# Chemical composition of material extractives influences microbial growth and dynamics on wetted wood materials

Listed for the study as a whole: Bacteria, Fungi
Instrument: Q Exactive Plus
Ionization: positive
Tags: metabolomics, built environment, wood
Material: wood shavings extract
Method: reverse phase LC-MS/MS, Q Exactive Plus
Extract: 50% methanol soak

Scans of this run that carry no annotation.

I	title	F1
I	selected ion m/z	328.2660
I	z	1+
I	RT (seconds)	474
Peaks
65.0822 ... 3, 75.0260 ... 83, 93.0361 ... 4, 98.9840 ... 100, 117.0731 ... 15,
137.0594 ... 8, 163.0762 ... 4, 225.7410 ... 4, 246.0798 ... 4, 251.1069 ... 18,
286.2201 ... 8

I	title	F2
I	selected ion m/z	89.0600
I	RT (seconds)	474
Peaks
56.9650 ... 22, 61.0283 ... 19, 70.0649 ... 58, 72.0443 ... 100, 72.0808 ... 14,
72.9704 ... 10, 80.0501 ... 12, 89.0598 ... 15

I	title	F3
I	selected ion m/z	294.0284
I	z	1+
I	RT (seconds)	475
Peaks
115.0388 ... 26, 129.0182 ... 16, 133.0495 ... 3, 157.0495 ... 100, 225.0075 ... 8

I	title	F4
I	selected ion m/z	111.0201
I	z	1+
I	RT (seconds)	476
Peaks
55.0544 ... 9, 56.9650 ... 79, 61.0075 ... 93, 68.9933 ... 3, 69.0700 ... 19,
70.0126 ... 100, 70.9802 ... 4, 72.9371 ... 28, 77.9985 ... 18, 78.9989 ... 40,
79.0178 ... 35, 79.9965 ... 15, 82.9963 ... 4, 83.9967 ... 4, 87.0040 ... 25,
88.0042 ... 56, 89.0017 ... 11, 90.9475 ... 5, 91.0542 ... 9, 93.0697 ... 12,
95.0119 ... 9, 98.9611 ... 13

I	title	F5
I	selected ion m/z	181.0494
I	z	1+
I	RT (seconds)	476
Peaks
56.9425 ... 6, 72.9371 ... 11, 95.0490 ... 3, 97.9687 ... 30, 98.9840 ... 4,
113.9636 ... 100, 127.9791 ... 5, 141.9586 ... 31

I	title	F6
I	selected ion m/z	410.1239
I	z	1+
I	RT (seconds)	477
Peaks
137.0596 ... 100, 151.0386 ... 50, 191.0708 ... 4, 203.0704 ... 7, 213.0907 ... 12,
241.0849 ... 42, 243.0652 ... 59, 244.0694 ... 4, 269.0811 ... 14

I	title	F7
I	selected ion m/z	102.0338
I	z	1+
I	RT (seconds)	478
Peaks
55.0544 ... 11, 56.9650 ... 100, 58.0651 ... 13, 59.0492 ... 9, 60.0444 ... 10,
61.0074 ... 38, 61.0396 ... 9, 70.0125 ... 37, 70.9805 ... 4, 72.0804 ... 3,
73.0283 ... 4, 74.0599 ... 9, 74.0963 ... 40, 79.0177 ... 16, 83.0489 ... 9,
85.0283 ... 3

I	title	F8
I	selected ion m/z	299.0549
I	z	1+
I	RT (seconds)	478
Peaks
107.0492 ... 4, 163.0753 ... 3, 164.1225 ... 3, 181.0480 ... 3, 187.0385 ... 4,
224.0707 ... 5, 239.0695 ... 6, 268.0604 ... 6, 271.0600 ... 100, 272.0646 ... 5,
284.0670 ... 5, 299.0549 ... 29

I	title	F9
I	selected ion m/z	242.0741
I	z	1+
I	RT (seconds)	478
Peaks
64.0333 ... 5, 107.0491 ... 100, 108.0521 ... 9, 133.0643 ... 30, 141.9580 ... 31,
161.0597 ... 51, 162.0618 ... 8, 178.0900 ... 5, 181.0483 ... 8, 181.0640 ... 10,
200.2016 ... 10, 201.2047 ... 6, 205.0486 ... 8, 209.0592 ... 8, 213.0912 ... 7,
242.0779 ... 64

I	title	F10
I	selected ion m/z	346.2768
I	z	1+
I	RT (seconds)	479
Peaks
75.0260 ... 100, 93.0364 ... 9, 117.0727 ... 16, 137.0596 ... 28, 220.0050 ... 7,
242.2286 ... 3, 286.2191 ... 60, 287.2211 ... 8, 304.2294 ... 26

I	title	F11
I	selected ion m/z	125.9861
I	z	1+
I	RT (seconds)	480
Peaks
56.9650 ... 10, 57.0336 ... 33, 67.0541 ... 14, 67.9347 ... 36, 69.0334 ... 11,
69.0697 ... 9, 79.0542 ... 45, 81.0332 ... 30, 81.0698 ... 91, 83.0492 ... 16,
84.9375 ... 10, 84.9596 ... 100, 85.0283 ... 31, 85.0646 ... 14, 99.0439 ... 77,
107.0852 ... 15, 108.9612 ... 10, 109.0285 ... 36, 109.0644 ... 16, 109.1011 ... 64,
111.0204 ... 35, 122.1172 ... 8

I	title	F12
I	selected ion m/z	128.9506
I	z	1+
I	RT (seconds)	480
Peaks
55.0545 ... 92, 57.0702 ... 6, 59.0492 ... 25, 67.0542 ... 6, 69.0334 ... 7,
69.0699 ... 72, 70.9418 ... 9, 71.0491 ... 34, 73.0646 ... 8, 78.9969 ... 5,
83.0492 ... 7, 83.0854 ... 100, 84.0445 ... 22, 84.0806 ... 44, 88.0755 ... 24,
88.1121 ... 8, 89.0593 ... 24, 96.9609 ... 7, 101.0597 ... 22, 111.0803 ... 31,
111.1167 ... 5, 111.9684 ... 38
